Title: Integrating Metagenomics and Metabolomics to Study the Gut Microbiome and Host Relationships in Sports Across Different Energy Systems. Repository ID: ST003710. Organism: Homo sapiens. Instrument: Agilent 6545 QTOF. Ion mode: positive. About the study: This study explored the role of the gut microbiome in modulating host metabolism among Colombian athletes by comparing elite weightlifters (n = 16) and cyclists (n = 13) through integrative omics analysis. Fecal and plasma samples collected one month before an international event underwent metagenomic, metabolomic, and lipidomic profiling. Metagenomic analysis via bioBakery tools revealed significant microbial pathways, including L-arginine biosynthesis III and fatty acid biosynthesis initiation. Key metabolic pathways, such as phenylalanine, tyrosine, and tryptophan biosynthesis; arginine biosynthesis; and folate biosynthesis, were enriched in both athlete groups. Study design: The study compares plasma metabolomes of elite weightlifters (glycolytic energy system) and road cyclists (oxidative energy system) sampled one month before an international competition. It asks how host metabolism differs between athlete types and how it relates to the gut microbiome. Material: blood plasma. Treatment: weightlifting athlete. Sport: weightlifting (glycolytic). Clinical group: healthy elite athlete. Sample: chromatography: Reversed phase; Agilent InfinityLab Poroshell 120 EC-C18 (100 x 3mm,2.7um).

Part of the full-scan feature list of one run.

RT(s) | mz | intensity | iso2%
569 | 1071.253 | 2.2e3 | -
569 | 1090.430 | 1.8e3 | -
569 | 1079.742 | 1.7e3 | -
569 | 1018.934 | 1.6e3 | -
569 | 966.891 | 1.6e3 | -
569 | 1071.370 | 1.4e3 | -
569 | 1024.768 | 1.4e3 | -
569 | 1089.990 | 1.3e3 | -
569 | 1082.307 | 1.2e3 | -
569 | 966.932 | 1.2e3 | -
570 | 1079.560 | 5.0e3 | -
570 | 1015.591 | 3.3e3 | -
570 | 1016.059 | 2.7e3 | -
570 | 1079.676 | 2.2e3 | -
570 | 966.338 | 2.0e3 | -
570 | 277.253 | 2.0e3 | -
570 | 1016.116 | 2.0e3 | -
570 | 1080.499 | 1.9e3 | -
570 | 433.331 | 1.8e3 | -
570 | 966.288 | 1.7e3 | -
570 | 1026.643 | 1.4e3 | -
570 | 1091.873 | 1.4e3 | -
571 | 1087.694 | 1.9e3 | -
571 | 1071.306 | 1.7e3 | -
571 | 1008.235 | 1.4e3 | -
571 | 1073.008 | 1.4e3 | -
571 | 1026.415 | 1.3e3 | -
571 | 959.686 | 1.2e3 | -
571 | 1009.815 | 1.2e3 | -
571 | 1008.003 | 1.2e3 | -
572 | 1071.430 | 1.7e3 | -
572 | 1016.298 | 1.7e3 | -
572 | 235.134 | 1.6e3 | -
572 | 959.218 | 1.5e3 | -
573 | 214.254 | 2.9e3 | -
573 | 1071.129 | 1.8e3 | -
573 | 1015.474 | 1.3e3 | -
573 | 544.341 | 1.2e3 | -
574 | 966.610 | 1.6e3 | -
575 | 316.285 | 3.4e3 | -
575 | 415.322 | 2.7e3 | -
575 | 1071.170 | 1.2e3 | -
576 | 1023.755 | 1.1e3 | -
578 | 71.929 | 4.5e3 | -
578 | 272.260 | 3.5e3 | -
579 | 358.296 | 4.6e3 | -
579 | 105.033 | 4.0e3 | -
579 | 77.039 | 2.7e3 | -
580 | 270.279 | 2.3e3 | -
580 | 135.117 | 1.3e3 | -
581 | 582.247 | 2.6e3 | -
581 | 368.280 | 2.6e3 | -
581 | 1087.381 | 2.4e3 | -
582 | 583.254 | 4.5e3 | -
582 | 370.296 | 4.2e3 | -
582 | 1023.430 | 1.3e3 | -
582 | 295.229 | 1.2e3 | -
582 | 1086.060 | 1.2e3 | -
583 | 1079.431 | 1.6e3 | -
583 | 485.358 | 1.1e3 | -
585 | 228.269 | 3.6e3 | -
585 | 95.086 | 1.2e3 | -
587 | 394.297 | 2.3e3 | -
587 | 96.938 | 1.4e3 | -
590 | 585.272 | 2.4e3 | -
590 | 179.070 | 1.5e3 | -
590 | 311.223 | 1.2e3 | -
591 | 235.133 | 2.1e3 | -
593 | 295.227 | 1.3e3 | -
594 | 1087.439 | 1.5e3 | -
594 | 492.309 | 1.3e3 | -
594 | 1079.357 | 1.1e3 | -
595 | 140.068 | 1.6e3 | -
596 | 416.254 | 7.1e3 | -
596 | 99.044 | 1.2e3 | -
597 | 129.055 | 7.4e3 | -
597 | 851.399 | 5.7e3 | -
597 | 105.070 | 5.6e3 | -
597 | 104.062 | 5.6e3 | -
597 | 103.055 | 5.3e3 | -
597 | 147.065 | 4.9e3 | -
597 | 295.118 | 4.5e3 | -
597 | 397.201 | 4.4e3 | -
597 | 133.065 | 4.3e3 | -
597 | 184.074 | 4.0e3 | -
597 | 91.054 | 3.9e3 | -
597 | 847.447 | 3.8e3 | -
597 | 263.127 | 3.7e3 | -
597 | 111.044 | 3.7e3 | -
597 | 446.254 | 3.5e3 | -
597 | 117.070 | 2.8e3 | -
597 | 460.270 | 2.7e3 | -
597 | 120.100 | 1.9e3 | -
597 | 115.054 | 1.6e3 | -
597 | 1079.009 | 1.6e3 | -
597 | 120.110 | 1.6e3 | -
597 | 112.099 | 1.2e3 | -
598 | 77.039 | 3.2e3 | -
598 | 277.253 | 2.0e3 | -
598 | 159.117 | 1.6e3 | -
598 | 369.351 | 1.6e3 | -
598 | 163.112 | 1.2e3 | -
599 | 149.060 | 4.2e3 | -
599 | 195.065 | 2.4e3 | -
599 | 214.254 | 1.5e3 | -
599 | 1015.773 | 1.4e3 | -
600 | 273.110 | 2.4e3 | -
600 | 346.009 | 1.6e3 | -
601 | 118.967 | 1.2e3 | -
602 | 167.071 | 6.1e3 | -
602 | 95.049 | 2.3e3 | -
602 | 243.138 | 2.2e3 | -
603 | 106.087 | 5.8e3 | -
603 | 310.236 | 3.9e3 | -
603 | 121.028 | 3.5e3 | -
603 | 201.127 | 1.6e3 | -
603 | 227.201 | 1.5e3 | -
604 | 187.112 | 1.2e3 | -
604 | 165.054 | 1.2e3 | -
605 | 362.246 | 2.2e3 | -
607 | 1087.318 | 1.6e3 | -
608 | 158.190 | 1.4e3 | -
608 | 544.341 | 1.3e3 | -
609 | 133.065 | 1.2e3 | -
610 | 370.296 | 7.8e3 | -
610 | 518.325 | 4.5e3 | -
611 | 584.263 | 7.8e3 | -
611 | 396.312 | 4.0e3 | -
611 | 286.131 | 1.2e3 | -
612 | 583.255 | 2.1e3 | -
613 | 490.291 | 6.1e3 | -
613 | 415.212 | 4.8e3 | -
613 | 184.073 | 4.0e3 | -
613 | 437.194 | 3.5e3 | -
613 | 104.107 | 3.2e3 | -
613 | 101.060 | 2.3e3 | -
613 | 510.278 | 1.7e3 | -
614 | 429.301 | 2.7e3 | -
615 | 106.087 | 7.1e3 | -
615 | 542.326 | 3.4e3 | -
615 | 87.924 | 1.7e3 | -
615 | 360.328 | 1.5e3 | -
616 | 317.358 | 6.1e3 | -
617 | 272.295 | 3.7e3 | -
618 | 703.579 | 1.5e3 | -
618 | 520.340 | 1.4e3 | -
618 | 135.117 | 1.3e3 | -
619 | 512.335 | 4.5e3 | -
619 | 119.049 | 1.3e3 | -
620 | 282.280 | 2.6e3 | -
620 | 476.277 | 2.1e3 | -
620 | 122.054 | 1.5e3 | -
623 | 585.375 | 1.2e3 | -
624 | 382.272 | 2.2e3 | -
624 | 500.278 | 1.3e3 | -
624 | 540.307 | 1.2e3 | -
624 | 93.984 | 1.2e3 | -
627 | 374.327 | 1.7e3 | -
627 | 242.284 | 1.6e3 | -
627 | 314.306 | 1.5e3 | -
628 | 77.039 | 4.4e3 | -
628 | 106.086 | 1.9e3 | -
628 | 360.327 | 1.4e3 | -
628 | 105.044 | 1.4e3 | -
628 | 416.337 | 1.2e3 | -
629 | 298.311 | 3.1e3 | -
629 | 415.212 | 2.7e3 | -
629 | 135.080 | 1.5e3 | -
630 | 255.139 | 3.0e3 | -
630 | 104.107 | 1.8e3 | -
631 | 300.290 | 3.1e3 | -
631 | 85.944 | 2.1e3 | -
632 | 258.280 | 7.1e3 | -
632 | 272.296 | 3.5e3 | -
632 | 478.266 | 2.3e3 | -
632 | 229.086 | 2.0e3 | -
633 | 360.348 | 6.3e3 | -
633 | 151.039 | 1.3e3 | -
634 | 256.300 | 7.0e3 | -
634 | 305.117 | 6.4e3 | -
634 | 327.099 | 1.3e3 | -
635 | 344.280 | 2.9e3 | -
635 | 332.318 | 2.6e3 | -
635 | 544.340 | 1.6e3 | -
636 | 212.238 | 6.8e3 | -
636 | 106.992 | 1.9e3 | -
636 | 118.942 | 1.3e3 | -
636 | 355.263 | 1.3e3 | -
636 | 279.232 | 1.2e3 | -
637 | 422.327 | 3.8e3 | -
638 | 516.307 | 8.2e3 | -
638 | 104.107 | 7.5e3 | -
638 | 184.073 | 7.1e3 | -
638 | 536.294 | 2.8e3 | -
638 | 583.215 | 2.3e3 | -
638 | 361.273 | 2.0e3 | -
638 | 632.277 | 1.9e3 | -
638 | 476.311 | 1.5e3 | -
638 | 324.218 | 1.4e3 | -
638 | 532.281 | 1.4e3 | -
